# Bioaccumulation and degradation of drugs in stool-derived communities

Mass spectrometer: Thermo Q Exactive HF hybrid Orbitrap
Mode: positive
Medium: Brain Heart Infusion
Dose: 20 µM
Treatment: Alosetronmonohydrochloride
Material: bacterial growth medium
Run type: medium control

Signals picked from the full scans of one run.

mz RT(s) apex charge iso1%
572.3078 91 5.5e5 - -
183.0765 91 5.3e5 - -
60.0449 91 3.2e6 - -
154.0862 91 2.6e6 1 8
218.0845 91 7.2e5 - -
332.2006 92 7.2e5 - -
239.1755 92 6.6e5 - -
267.1453 92 2.6e6 - -
118.1228 92 1.9e6 - -
142.1227 92 1.2e6 - -
181.0971 92 1.2e6 - -
181.0608 92 1.1e6 - -
125.0904 92 7.7e5 - -
134.0965 92 5.5e5 - -
202.1802 92 4.0e5 - -
130.0864 92 3.4e6 - -
104.1073 92 3.3e6 1 7
309.1714 92 7.0e5 - -
229.1221 92 6.7e5 - -
287.1635 92 4.6e5 - -
151.1230 92 4.1e5 - -
558.2922 92 3.5e5 - -
290.1535 93 1.4e6 1 27
154.0500 93 3.6e5 - -
426.1906 93 6.9e5 - -
230.1399 93 5.9e5 - -
71.0860 93 4.3e5 - -
201.9910 93 4.1e5 - -
268.1483 93 3.5e5 - -
191.0485 94 2.7e6 1 8
247.0912 94 1.1e6 - -
305.1529 94 4.5e5 - -
154.0975 94 1.5e6 - -
366.1847 94 5.9e5 - -
273.1237 94 3.9e5 - -
235.1075 94 3.6e5 - -
110.0796 95 1.3e6 - -
145.0761 95 1.3e6 - -
323.1242 95 3.6e5 - -
121.0762 95 1.8e6 1 9
230.0482 95 1.1e6 - -
101.1076 95 9.3e5 - -
138.0914 95 9.1e5 - -
74.0401 95 7.2e5 - -
174.0760 95 3.7e5 - -
94.0655 95 4.5e6 1 6
73.7893 95 4.3e6 - -
319.1183 95 3.5e6 1 10
95.0615 95 2.8e6 1 7
589.3038 95 1.6e6 1 43
74.0387 95 1.2e6 - -
296.5808 95 9.7e5 - -
144.1019 95 9.3e5 - -
95.0594 95 8.3e5 - -
395.0800 95 6.1e5 - -
224.9957 95 5.5e5 - -
280.1316 95 4.6e5 - -
173.1074 95 4.3e5 - -
195.1228 95 4.0e5 - -
279.1592 95 3.7e5 - -
380.1502 96 1.3e6 1 19
361.1736 96 5.1e5 - -
146.0965 96 5.0e5 - -
296.2504 96 3.5e5 - -
148.0969 96 3.2e6 - -
237.1598 96 1.8e6 1 17
98.0967 96 1.4e6 - -
158.0963 96 9.6e5 - -
130.1227 96 8.7e5 - -
259.1439 96 7.6e5 - -
316.1495 96 5.4e5 - -
141.1023 97 2.7e6 1 11
211.1076 97 1.7e6 1 16
195.1492 97 1.6e6 1 12
215.9955 97 5.8e5 - -
224.0118 97 5.7e5 - -
345.2133 97 4.3e5 - -
423.1319 97 4.3e5 - -
256.1183 97 4.1e5 - -
328.9157 97 4.0e5 - -
228.1343 97 5.8e5 - -
204.0868 97 4.9e5 - -
185.0921 97 4.8e5 - -
373.2447 97 4.5e5 - -
242.2844 97 3.8e5 - -
140.0819 97 2.2e6 1 10
315.1449 97 1.2e6 - -
209.1285 97 1.0e6 - -
623.3398 97 9.7e5 1 35
257.1287 97 9.3e5 - -
417.0955 97 7.8e5 - -
235.9867 97 7.4e5 - -
439.2552 97 6.4e5 - -
457.2656 97 5.2e5 - -
383.1676 97 4.9e5 - -
60.0449 98 3.5e6 - -
463.2413 98 2.1e6 1 26
570.3136 98 1.2e6 1 32
155.1179 98 7.3e5 - -
250.1288 98 4.4e5 - -
449.2759 98 3.9e5 - -
236.1645 98 3.9e5 - -
98.0716 98 3.6e5 - -
277.0133 98 1.1e6 - -
232.1446 98 1.0e6 - -
384.0852 98 5.7e5 - -
350.1693 98 4.1e5 - -
331.2239 98 3.4e5 - -
195.1129 99 2.1e6 1 11
165.1023 99 1.5e6 - -
338.0796 99 1.2e6 - -
212.1282 99 1.2e6 - -
374.1743 99 9.2e5 - -
343.0589 99 9.1e5 - -
360.2129 99 8.3e5 1 19
218.1023 99 6.7e5 - -
181.9883 99 6.2e5 - -
103.0546 99 5.4e5 - -
248.1129 99 5.4e5 - -
288.1915 99 5.3e5 - -
136.5074 99 5.3e5 - -
287.0697 99 5.1e5 - -
176.1071 99 4.4e5 - -
315.1705 99 4.1e5 - -
186.1488 99 3.6e5 - -
592.2952 99 3.6e5 - -
244.1183 99 3.4e5 - -
227.1501 99 1.3e6 - -
507.2430 99 1.3e6 1 28
284.1606 99 1.2e6 - -
428.2143 99 1.2e6 1 21
119.0354 99 9.7e5 - -
275.1603 99 7.5e5 - -
223.1159 99 7.3e5 - -
60.7829 99 7.2e5 - -
539.1800 99 7.1e5 - -
115.0868 99 7.0e5 - -
116.1072 99 6.6e5 - -
158.0924 99 6.1e5 - -
364.2234 99 5.9e5 - -
117.0660 99 5.4e5 - -
60.7838 99 5.0e5 - -
135.6184 99 4.5e5 - -
379.1064 99 4.4e5 - -
244.1308 99 4.0e5 - -
166.0725 99 3.5e5 - -
60.0450 99 4.3e6 - -
265.1173 99 5.3e5 - -
538.3235 99 4.8e5 - -
84.0812 100 4.2e6 - -
354.1344 100 3.1e6 1 14
118.0653 100 2.8e6 - -
340.1691 100 1.0e6 - -
113.1075 100 9.0e5 - -
271.1660 100 7.8e5 - -
164.1363 100 6.9e5 - -
376.1868 100 5.9e5 - -
536.3082 100 5.2e5 - -
346.1873 100 5.2e5 - -
302.1711 100 5.2e5 - -
352.1729 100 4.5e5 - -
125.0711 100 4.3e6 1 9
97.0764 100 3.4e6 - -
111.0555 100 3.1e6 1 8
379.1726 100 3.1e6 1 17
155.0816 100 2.9e6 1 10
229.1183 100 2.5e6 - -
258.1350 100 1.6e6 - -
136.0317 100 1.3e6 - -
211.1441 100 1.2e6 - -
345.0017 100 1.2e6 - -
217.1183 100 1.2e6 - -
179.1179 100 1.1e6 - -
128.0820 100 1.1e6 - -
171.1128 100 1.0e6 - -
207.1058 100 9.6e5 - -
241.0619 100 9.5e5 - -
264.1378 100 9.3e5 - -
267.1704 100 8.5e5 - -
541.1230 100 8.2e5 - -
285.1441 100 7.5e5 - -
253.1548 100 6.9e5 - -
340.0226 100 6.7e5 - -
140.0706 100 5.2e5 - -
99.0557 100 5.2e5 - -
340.1865 100 4.0e5 - -
381.0493 100 3.6e5 - -
147.1129 100 3.6e5 - -
286.0121 100 3.6e5 - -
169.0609 101 2.3e6 1 9
175.1190 101 6.8e5 - -
281.0333 101 6.4e5 - -
202.1226 101 6.4e5 - -
158.1540 101 5.7e5 - -
189.1135 101 5.3e5 - -
216.1020 101 5.1e5 - -
273.0844 101 4.3e6 1 11
113.0348 101 1.8e6 - -
295.0665 101 1.2e6 - -
245.0769 101 1.1e6 - -
257.1496 101 5.9e5 - -
484.0762 101 3.8e5 - -
236.9706 101 1.2e6 - -
215.1022 101 7.9e5 - -
277.9971 101 6.3e5 - -
136.0342 101 5.1e5 - -
377.1005 101 4.5e5 - -
260.1856 101 4.3e5 - -
355.1182 101 4.2e5 - -
188.0917 101 3.5e5 - -
322.1260 101 3.5e5 - -
119.0163 101 3.4e5 - -
102.1029 102 2.7e6 - -
118.1228 102 1.6e6 - -
213.1234 102 1.5e6 - -
182.1037 102 1.5e6 - -
170.0812 102 1.4e6 - -
175.0017 102 1.0e6 - -
486.1767 102 7.6e5 - -
279.1244 102 4.8e5 - -
221.1285 102 4.2e5 - -
415.1975 102 4.0e5 - -
192.1595 102 3.9e5 - -
146.0713 102 3.0e6 - -
120.0558 102 2.9e6 - -
278.1135 102 2.7e6 - -
138.0429 102 2.6e6 - -
282.1546 102 7.8e5 - -
170.0925 102 7.7e5 - -
259.0790 102 7.6e5 - -
185.1285 102 5.4e5 - -
297.1453 102 5.0e5 - -
95.0495 102 4.7e5 - -
210.1349 102 4.5e5 - -
417.1227 102 4.4e5 - -
152.0706 102 4.0e5 - -
144.0808 103 1.9e6 - -
254.1233 103 1.8e6 - -
458.0616 103 1.2e6 - -
237.0969 103 6.7e5 - -
101.0342 103 3.6e5 - -
67.0264 103 3.8e6 - -
368.0287 103 2.6e6 - -
284.1395 103 1.9e6 - -
161.1073 103 7.5e5 - -
302.1136 103 6.6e5 - -
210.0583 103 3.7e5 - -
134.0713 103 3.4e5 - -
114.0910 103 2.2e6 - -
363.0499 103 2.1e6 - -
100.1124 103 2.0e6 - -
160.1080 103 1.9e6 - -
136.0756 103 1.2e6 - -
350.1558 103 1.0e6 - -
319.1615 103 8.9e5 - -
274.2741 103 8.7e5 - -
467.1998 103 7.5e5 - -
87.0921 103 4.7e5 - -
129.0659 103 4.5e5 - -
128.1071 104 2.7e6 - -
114.0860 104 1.9e6 - -
124.0758 104 5.6e5 - -
313.1618 104 1.3e6 - -
522.1030 105 2.6e6 - -
213.0868 105 1.2e6 - -
589.1199 105 1.2e6 - -
251.1758 105 7.4e5 - -
266.8786 105 5.7e5 - -
67.2771 105 4.8e5 - -
104.1072 105 4.3e6 - -
83.0608 105 4.3e6 - -
98.5124 105 2.6e6 - -
103.1314 105 1.2e6 - -
201.0871 105 9.8e5 - -
229.0972 105 9.6e5 - -
255.0175 105 9.1e5 - -
245.1284 105 8.7e5 - -
269.3376 105 8.6e5 - -
110.5219 105 6.3e5 - -
67.2761 105 5.6e5 - -
230.1441 105 3.9e6 - -
113.7257 105 2.0e6 - -
296.0328 105 1.1e6 - -
136.0482 105 1.1e6 - -
186.1237 105 1.0e6 - -
213.9909 105 9.3e5 - -
195.1605 105 9.0e5 - -
635.1622 105 8.1e5 - -
309.2285 105 6.3e5 - -
199.1552 105 6.0e5 - -
197.1398 105 4.6e5 - -
130.0500 105 4.5e5 - -
110.0203 106 3.8e6 - -
116.1435 106 2.3e6 - -
435.0822 106 1.5e6 - -
440.1084 106 8.6e5 - -
60.0641 106 8.7e5 - -
100.0873 106 8.4e5 - -
193.0642 106 4.9e5 - -
215.0931 107 4.2e6 - -
180.1019 107 4.7e5 - -
216.0855 107 1.9e6 - -
127.0868 107 9.9e5 - -
141.0005 107 9.1e5 - -
125.1074 107 4.6e5 - -
92.0373 107 4.5e5 - -
261.1445 107 1.1e6 - -
148.1140 107 7.3e5 - -
360.1586 107 7.3e5 - -
89.0424 108 4.3e6 - -
104.4053 108 3.7e6 - -
106.0688 108 2.9e6 - -
102.0916 108 2.9e6 - -
104.4074 108 1.5e6 - -
292.1292 108 1.4e6 - -
154.9902 108 1.3e6 - -
60.0814 108 1.8e6 - -
103.8083 108 1.5e6 - -
89.5072 108 7.3e5 - -
312.1917 108 2.3e6 - -
164.0567 108 8.9e5 - -
139.1230 109 9.7e5 - -
328.9154 109 7.1e5 - -
188.1282 109 4.2e6 - -
103.8103 109 3.7e6 3 22
207.2067 109 3.3e6 - -
81.0339 109 2.8e6 - -
158.0271 109 1.3e6 - -
112.0870 109 1.1e6 - -
181.9883 109 8.9e5 - -
247.1189 109 7.7e5 - -
186.9809 109 5.9e5 - -
85.0846 109 5.7e5 - -
289.0117 110 1.1e6 - -
147.1128 110 7.2e5 - -
202.1227 110 6.6e5 - -
273.1444 110 1.1e6 - -
293.1396 110 2.7e6 - -
251.1754 110 2.1e6 - -
159.9691 110 1.4e6 - -
97.9691 110 1.0e6 - -
187.0865 110 7.5e5 - -
85.0764 111 3.8e6 - -
285.1597 111 2.2e6 - -
156.1019 111 1.6e6 - -
114.0914 111 1.2e6 - -
199.0866 111 1.0e6 - -
81.0174 111 6.5e5 - -
189.0871 111 5.2e5 - -
214.1185 111 2.3e6 - -
180.1018 111 1.9e6 - -
107.0705 111 8.5e5 - -
124.0758 111 6.7e5 - -
156.0768 112 4.2e6 1 8
186.0760 112 2.6e6 - -
208.1808 112 1.1e6 - -
309.1345 112 5.4e5 - -
146.9803 112 5.1e5 - -
272.1605 112 4.7e5 - -
270.0949 112 4.5e5 - -
247.1441 112 3.7e5 - -
230.1023 112 4.0e6 1 11
90.0553 112 3.2e6 - -
747.3714 112 2.4e6 1 37
158.0925 112 1.7e6 - -
390.1759 112 7.9e5 - -
272.1281 112 7.6e5 - -
170.0923 112 4.6e5 - -
197.1285 113 3.9e6 1 11
88.0760 113 2.9e6 - -
182.0812 113 1.0e6 - -
469.2656 113 7.5e5 1 30
487.2764 113 6.6e5 - -
313.2121 113 6.5e5 - -
510.2923 113 5.1e5 - -
212.0916 113 4.3e5 - -
413.2396 113 4.2e5 - -
277.1286 113 3.6e5 - -
269.1860 113 3.8e6 1 17
151.0754 113 2.6e6 - -
168.1019 113 1.9e6 - -
86.0604 113 9.6e5 - -
126.0551 113 8.1e5 - -
398.2400 113 6.9e5 - -
267.1704 113 5.4e5 - -
198.1125 113 5.1e5 - -
181.0971 113 5.0e5 - -
243.1451 113 4.9e5 - -
307.1440 113 4.3e5 - -
123.0918 113 4.1e5 - -
249.1598 113 3.7e5 - -
91.0546 113 3.6e5 - -
244.2020 113 3.6e5 - -
326.1711 113 3.6e5 - -
377.0432 113 3.5e5 - -
90.0553 113 3.8e6 - -
378.2392 113 1.1e6 - -
489.3073 113 8.1e5 1 31
310.2125 113 7.6e5 - -
220.1081 113 7.5e5 - -
